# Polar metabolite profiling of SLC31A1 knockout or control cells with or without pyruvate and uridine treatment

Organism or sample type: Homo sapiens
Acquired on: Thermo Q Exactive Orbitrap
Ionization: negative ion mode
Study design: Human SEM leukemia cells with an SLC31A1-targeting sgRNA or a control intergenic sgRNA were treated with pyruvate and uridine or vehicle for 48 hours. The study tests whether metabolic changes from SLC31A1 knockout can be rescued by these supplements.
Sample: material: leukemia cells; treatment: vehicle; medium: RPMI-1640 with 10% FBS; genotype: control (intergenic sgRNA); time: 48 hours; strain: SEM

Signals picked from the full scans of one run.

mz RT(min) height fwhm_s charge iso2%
395.046 3.57 1.1e6 6 - -
80.965 3.58 9.8e5 7 - -
139.029 3.58 6.5e5 7 - -
87.996 3.60 1.1e6 7 - -
275.013 3.63 8.5e5 12 - -
306.842 3.68 8.2e5 16 - -
261.229 3.70 6.1e5 7 - -
246.985 3.70 1.0e6 7 - -
198.014 3.70 1.0e6 6 - -
259.963 3.73 9.4e5 7 - -
151.994 3.73 7.4e5 9 - -
178.987 3.75 1.4e6 10 - -
156.001 3.75 1.3e6 7 - -
206.990 3.75 9.2e5 7 - -
302.015 3.78 1.2e6 15 - -
242.004 3.78 8.0e5 6 - -
76.748 3.78 8.0e5 25 - -
258.099 3.80 1.0e6 9 - -
139.023 3.85 1.4e6 7 - -
139.029 3.85 1.2e6 15 - -
307.015 3.87 1.4e6 4 - -
228.997 3.92 1.2e6 28 - -
94.981 3.95 1.2e6 6 - -
382.966 3.95 1.1e6 11 - -
286.971 3.97 1.4e6 13 - -
395.927 3.99 1.1e6 7 - -
244.007 4.00 1.2e6 6 - -
241.974 4.00 1.1e6 27 - -
246.985 4.00 1.0e6 16 - -
178.987 4.05 1.3e6 13 - -
306.843 4.07 1.1e6 9 - -
76.748 4.07 9.3e5 9 - -
78.906 4.09 1.2e6 18 - -
139.030 4.12 1.4e6 16 - -
154.047 4.12 1.1e6 7 - -
88.107 4.17 1.3e6 10 - -
159.985 4.17 1.2e6 6 - -
286.971 4.19 1.2e6 4 - -
246.986 4.21 6.9e5 6 - -
138.942 4.24 1.3e6 13 - -
76.748 4.24 1.2e6 7 - -
175.025 4.27 1.2e6 9 - -
153.946 4.27 1.1e6 6 - -
154.047 4.29 1.5e6 9 - -
147.015 4.29 1.2e6 7 - -
306.840 4.32 1.1e6 4 - -
156.001 4.34 1.4e6 6 - -
307.128 4.34 1.3e6 16 - -
149.998 4.34 1.3e6 6 - -
302.015 4.39 1.2e6 15 - -
379.008 4.41 1.3e6 4 - -
147.015 4.44 1.4e6 12 - -
243.989 4.46 1.4e6 31 - -
156.996 4.46 1.2e6 15 - -
306.844 4.46 1.1e6 5 - -
422.998 4.49 1.4e6 15 - -
259.096 4.49 8.7e5 4 - -
257.931 4.53 1.2e6 6 - -
78.906 4.54 1.2e6 9 - -
338.958 4.56 1.2e6 8 - -
246.986 4.56 1.1e6 4 - -
618.959 4.59 1.3e6 7 - -
76.748 4.61 1.1e6 7 - -
129.019 4.64 1.4e6 7 - -
176.984 4.69 1.5e6 10 - -
78.906 4.73 1.1e6 9 - -
307.033 4.75 1.2e6 6 - -
139.030 4.76 1.4e6 16 - -
154.048 4.78 1.1e6 7 - -
176.018 4.83 1.4e6 7 - -
243.989 4.85 1.4e6 26 - -
395.926 4.85 1.4e6 16 - -
350.953 4.85 1.1e6 16 - -
263.973 4.93 1.2e6 19 - -
263.991 4.93 1.1e6 7 - -
273.962 4.95 9.6e5 7 - -
108.003 4.96 1.3e6 9 - -
228.997 4.98 1.4e6 7 - -
139.030 5.01 1.3e6 15 - -
261.229 5.05 1.2e6 6 - -
307.128 5.05 1.4e6 9 - -
154.048 5.10 1.5e6 18 - -
307.015 5.12 1.5e6 10 - -
396.022 5.12 1.5e6 12 - -
259.949 5.12 6.3e5 6 - -
273.005 5.13 1.2e6 6 - -
258.874 5.13 1.0e6 9 - -
138.943 5.13 9.9e5 21 - -
173.026 5.18 1.1e6 6 - -
246.024 5.20 1.5e6 6 - -
150.002 5.20 1.4e6 9 - -
122.025 5.20 1.3e6 15 - -
199.022 5.20 1.3e6 12 - -
156.001 5.20 1.1e6 22 - -
255.233 5.25 9.8e5 37 - -
173.007 5.25 8.2e5 10 - -
167.988 5.25 6.9e5 9 - -
277.009 5.27 8.7e5 12 - -
364.991 5.30 1.2e6 12 - -
217.021 5.30 1.2e6 19 - -
338.958 5.30 8.8e5 15 - -
228.951 5.30 8.3e5 22 - -
212.018 5.30 7.4e5 6 - -
230.009 5.30 7.1e5 9 - -
121.030 5.30 5.5e5 6 - -
228.997 5.30 5.1e5 10 - -
191.020 5.33 1.0e6 9 - -
197.481 5.33 9.2e5 13 - -
178.988 5.33 8.9e5 7 - -
306.843 5.33 7.0e5 13 - -
146.007 5.33 6.7e5 6 - -
196.041 5.33 6.0e5 6 - -
594.979 5.35 6.9e5 27 - -
156.996 5.35 6.0e5 10 - -
244.007 5.35 5.9e5 6 - -
241.974 5.35 5.4e5 9 - -
87.996 5.37 8.4e5 6 - -
112.987 5.37 8.0e5 7 - -
147.020 5.37 7.5e5 6 - -
123.056 5.37 3.9e5 9 - -
618.958 5.39 8.3e5 6 - -
257.937 5.40 9.3e5 25 - -
350.953 5.42 4.0e5 10 - -
149.998 5.42 1.1e6 28 - -
812.925 5.42 8.5e5 9 - -
122.007 5.42 5.7e5 7 - -
394.881 5.44 1.3e6 6 - -
258.018 5.44 1.2e6 6 - -
307.023 5.44 9.1e5 9 - -
395.914 5.44 8.8e5 6 - -
154.004 5.45 1.4e6 10 - -
222.982 5.45 9.7e5 21 - -
159.030 5.45 6.7e5 6 - -
126.986 5.45 6.5e5 7 - -
88.106 5.45 5.3e5 16 - -
121.029 5.45 4.3e5 6 - -
395.168 5.47 1.2e6 7 - -
257.867 5.47 1.5e6 12 - -
394.916 5.47 8.9e5 6 - -
395.051 5.49 1.1e6 7 - -
292.965 5.50 9.8e5 31 - -
234.970 5.50 7.2e5 10 - -
261.061 5.50 4.7e5 11 - -
258.098 5.52 7.9e5 4 - -
108.004 5.52 8.5e5 12 - -
173.008 5.52 8.3e5 6 - -
243.985 5.52 7.7e5 3 - -
205.974 5.52 7.6e5 15 - -
178.987 5.52 7.5e5 7 - -
184.023 5.55 8.3e5 7 - -
232.993 5.57 1.4e6 9 - -
395.179 5.57 1.2e6 6 - -
152.985 5.57 8.7e5 22 - -
201.002 5.57 8.6e5 9 - -
760.971 5.57 4.9e5 7 - -
394.882 5.59 1.2e6 18 - -
258.018 5.59 9.9e5 13 - -
243.990 5.59 5.3e5 29 - -
122.025 5.60 8.4e5 44 - -
258.999 5.60 8.2e5 7 - -
367.008 5.60 5.2e5 4 - -
618.959 5.62 5.9e5 10 - -
306.844 5.62 5.1e5 7 - -
194.011 5.62 7.4e5 6 - -
235.978 5.62 6.2e5 10 - -
138.968 5.62 4.9e5 6 - -
302.015 5.62 4.4e5 9 - -
395.166 5.64 1.1e6 6 - -
399.961 5.64 4.1e5 9 - -
87.996 5.65 1.0e6 9 - -
759.974 5.65 9.0e5 32 - -
156.001 5.65 7.0e5 16 - -
200.013 5.67 7.4e5 10 - -
76.748 5.67 3.4e5 10 - -
202.987 5.69 8.2e5 13 - -
234.985 5.69 5.5e5 8 - -
71.014 5.69 5.0e5 7 - -
168.046 5.69 4.9e5 15 - -
310.977 5.69 4.7e5 5 - -
126.968 5.72 1.0e6 12 - -
197.977 5.72 8.9e5 7 - -
154.994 5.72 7.3e5 12 - -
244.008 5.72 5.1e5 6 - -
87.009 5.72 4.6e5 9 - -
257.864 5.74 5.6e5 4 - -
229.962 5.74 3.1e5 35 - -
145.014 5.77 1.4e6 32 - -
152.985 5.77 9.4e5 19 - -
258.026 5.77 7.1e5 18 - -
108.003 5.77 4.9e5 6 - -
154.047 5.77 4.7e5 7 - -
200.984 5.77 4.7e5 6 - -
78.906 5.77 4.4e5 43 - -
136.994 5.77 3.6e5 9 - -
261.974 5.79 9.1e5 6 - -
222.982 5.79 7.2e5 22 - -
184.023 5.79 5.6e5 15 - -
395.189 5.81 6.5e5 7 - -
257.872 5.82 1.5e6 9 - -
395.165 5.82 1.3e6 4 - -
85.029 5.82 1.3e6 21 - -
194.011 5.82 6.1e5 12 - -
156.996 5.82 4.8e5 9 - -
258.088 5.84 1.1e6 15 - -
154.996 5.84 1.1e6 22 - -
87.996 5.84 9.5e5 6 - -
246.023 5.84 8.0e5 6 - -
813.927 5.84 5.7e5 6 - -
594.979 5.84 5.3e5 29 - -
586.993 5.86 1.2e6 43 - -
83.014 5.87 4.1e5 7 - -
395.036 5.89 1.4e6 10 - -
395.051 5.89 1.0e6 15 - -
395.184 5.89 1.0e6 10 - -
102.020 5.89 1.0e6 27 - -
258.097 5.89 8.0e5 10 - -
138.942 5.89 3.4e5 6 - -
273.999 5.89 2.9e5 7 - -
395.914 5.91 8.7e5 19 - -
395.926 5.91 5.5e5 19 - -
307.004 5.92 1.1e6 10 - -
174.002 5.92 7.5e5 10 - -
150.990 5.92 4.6e5 7 - -
174.013 5.92 3.9e5 6 - -
215.988 5.94 5.0e5 7 - -
130.023 5.94 4.1e5 9 - -
76.748 5.94 3.3e5 12 - -
235.978 5.94 3.1e5 7 - -
87.997 5.96 1.0e6 13 - -
257.959 5.98 1.4e6 7 - -
154.996 5.99 8.2e5 12 - -
154.003 5.99 7.9e5 22 - -
391.034 5.99 5.7e5 27 - -
154.047 5.99 4.4e5 13 - -
83.014 5.99 4.3e5 19 - -
152.985 6.01 9.5e5 12 - -
202.987 6.01 5.9e5 7 - -
270.042 6.01 5.0e5 9 - -
822.915 6.01 4.6e5 25 - -
257.936 6.03 4.3e5 10 - -
121.029 6.06 6.3e5 29 - -
394.897 6.08 1.3e6 6 - -
107.991 6.09 1.1e6 33 - -
154.015 6.09 7.3e5 29 - -
156.001 6.09 4.8e5 6 - -
153.946 6.09 4.4e5 40 - -
306.843 6.09 3.8e5 46 - -
353.975 6.09 3.8e5 12 - -
307.004 6.11 9.3e5 13 - -
152.985 6.11 8.3e5 10 - -
228.951 6.11 6.1e5 7 - -
167.988 6.11 4.7e5 27 - -
105.019 6.11 4.4e5 13 - -
88.004 6.11 3.8e5 7 - -
277.009 6.11 2.9e5 4 - -
283.264 6.11 2.4e5 8 - -
395.167 6.14 1.1e6 9 - -
258.000 6.14 9.7e5 30 - -
75.009 6.14 3.8e5 7 - -
428.934 6.16 1.5e6 35 1 -
124.987 6.16 5.5e5 24 - -
795.941 6.16 5.1e5 15 - -
175.486 6.16 3.1e5 7 - -
106.996 6.19 9.1e5 7 - -
352.981 6.19 4.5e5 12 - -
189.979 6.19 3.5e5 7 - -
248.974 6.19 2.6e5 6 - -
111.994 6.21 4.2e5 10 - -
395.050 6.23 8.7e5 8 - -
135.030 6.23 6.0e5 30 - -
257.875 6.25 4.9e5 7 - -
106.996 6.26 9.5e5 6 - -
152.985 6.26 9.5e5 9 - -
108.003 6.26 6.6e5 28 - -
351.011 6.26 3.5e5 6 - -
151.994 6.26 2.9e5 7 - -
258.026 6.26 2.9e5 7 - -
257.959 6.28 1.1e6 4 - -
395.186 6.28 8.4e5 15 - -
198.002 6.28 6.1e5 10 - -
174.002 6.28 5.5e5 12 - -
212.018 6.28 4.4e5 7 - -
396.909 6.30 3.6e5 7 - -
395.757 6.31 4.0e5 4 - -
90.028 6.31 2.9e5 7 - -
394.868 6.33 5.8e5 7 - -
258.099 6.33 4.0e5 6 - -
202.987 6.33 3.7e5 12 - -
205.974 6.36 4.9e5 16 - -
201.021 6.36 4.6e5 13 - -
243.990 6.38 3.5e5 32 - -
156.001 6.38 4.1e5 12 - -
394.880 6.40 8.3e5 9 - -
394.744 6.40 7.1e5 4 - -
156.996 6.41 4.8e5 24 - -
258.025 6.41 3.6e5 9 - -
76.748 6.41 3.0e5 16 - -
277.992 6.43 1.2e6 20 - -
232.993 6.43 6.2e5 7 - -
310.977 6.43 3.4e5 9 - -
396.022 6.45 6.9e5 50 - -
257.963 6.46 1.3e6 12 - -
228.979 6.46 1.3e6 9 - -
152.985 6.46 1.1e6 9 - -
87.997 6.46 1.1e6 16 - -
154.996 6.46 9.7e5 12 - -
307.004 6.46 9.6e5 10 - -
106.996 6.46 9.2e5 9 - -
416.947 6.46 8.7e5 25 - -
258.095 6.46 8.1e5 6 - -
154.003 6.46 8.0e5 16 - -
307.000 6.46 5.9e5 6 - -
177.979 6.46 5.3e5 7 - -
594.979 6.46 5.1e5 12 - -
88.107 6.46 4.9e5 15 - -
88.106 6.46 3.7e5 21 - -
175.486 6.46 3.6e5 6 - -
338.959 6.46 2.5e5 4 - -
395.914 6.48 8.0e5 31 - -
395.758 6.48 4.3e5 6 - -
352.981 6.48 4.3e5 16 - -
154.994 6.48 4.2e5 6 - -
154.047 6.48 3.1e5 7 - -
248.973 6.48 3.1e5 10 - -
395.165 6.50 8.4e5 6 - -
395.926 6.50 7.4e5 25 - -
307.023 6.50 6.6e5 22 - -
257.869 6.50 5.5e5 5 - -
258.088 6.51 6.1e5 7 - -
257.874 6.53 7.0e5 8 - -
105.019 6.53 4.2e5 15 - -
394.747 6.56 7.3e5 9 - -
108.004 6.56 5.1e5 4 - -
378.970 6.56 2.5e5 7 - -
152.985 6.58 7.2e5 19 - -
122.025 6.58 5.9e5 80 - -
232.986 6.58 3.6e5 6 - -
150.002 6.58 3.2e5 6 - -
153.992 6.61 1.2e6 9 - -
395.036 6.65 1.2e6 11 - -
258.010 6.65 4.3e5 6 - -
139.989 6.66 1.2e6 10 - -
395.172 6.66 1.2e6 14 1 -
395.941 6.66 5.7e5 13 - -
167.988 6.66 4.5e5 4 - -
154.048 6.66 2.7e5 18 - -
310.977 6.66 2.3e5 7 - -
812.924 6.68 1.3e6 30 1 29
759.975 6.68 8.8e5 19 - -
272.002 6.68 4.8e5 18 - -
88.107 6.68 2.5e5 12 - -
394.754 6.70 1.0e6 5 - -
395.187 6.70 4.6e5 6 - -
258.097 6.70 1.6e5 4 - -
217.021 6.71 4.2e5 27 - -
584.978 6.73 4.7e5 9 - -
156.001 6.73 3.5e5 18 - -
94.996 6.73 3.0e5 4 - -
382.965 6.73 2.8e5 21 - -
379.978 6.75 2.5e5 30 - -
378.970 6.75 1.9e5 16 - -
394.762 6.77 6.3e5 10 - -
153.992 6.78 6.8e5 13 - -
141.019 6.78 2.8e5 7 - -
248.973 6.78 2.5e5 17 - -
88.107 6.78 1.6e5 6 - -
247.063 6.80 5.6e5 9 - -
151.051 6.80 5.1e5 21 - -
288.975 6.80 2.0e5 9 - -
291.036 6.80 1.8e5 16 - -
146.025 6.80 1.4e5 18 - -
156.996 6.80 1.3e5 13 - -
276.017 6.82 7.1e5 26 - -
287.041 6.82 4.6e5 27 - -
203.037 6.83 7.3e5 10 - -
120.038 6.83 5.4e5 19 - -
291.053 6.83 3.9e5 6 - -
154.985 6.83 3.5e5 6 - -
286.920 6.83 3.1e5 46 - -
277.009 6.83 2.8e5 23 - -
247.027 6.83 2.7e5 9 - -
202.041 6.83 2.6e5 7 - -
270.042 6.83 2.3e5 10 - -
316.040 6.83 2.2e5 8 - -
593.960 6.83 2.0e5 18 - -
256.046 6.83 1.6e5 7 - -
246.067 6.83 1.5e5 4 - -
399.961 6.83 1.2e5 6 - -
362.042 6.85 1.7e5 6 - -
760.970 6.85 5.2e5 13 - -
126.020 6.85 2.8e5 37 - -
409.044 6.85 2.4e5 7 - -
359.062 6.85 1.4e5 24 - -
315.072 6.85 1.4e5 7 - -
289.037 6.85 1.2e5 7 - -
245.015 6.87 1.0e6 24 - -
594.979 6.87 4.6e5 7 - -
294.994 6.87 1.6e5 14 - -
493.064 6.87 1.4e5 18 - -
669.047 6.87 1.3e5 9 - -
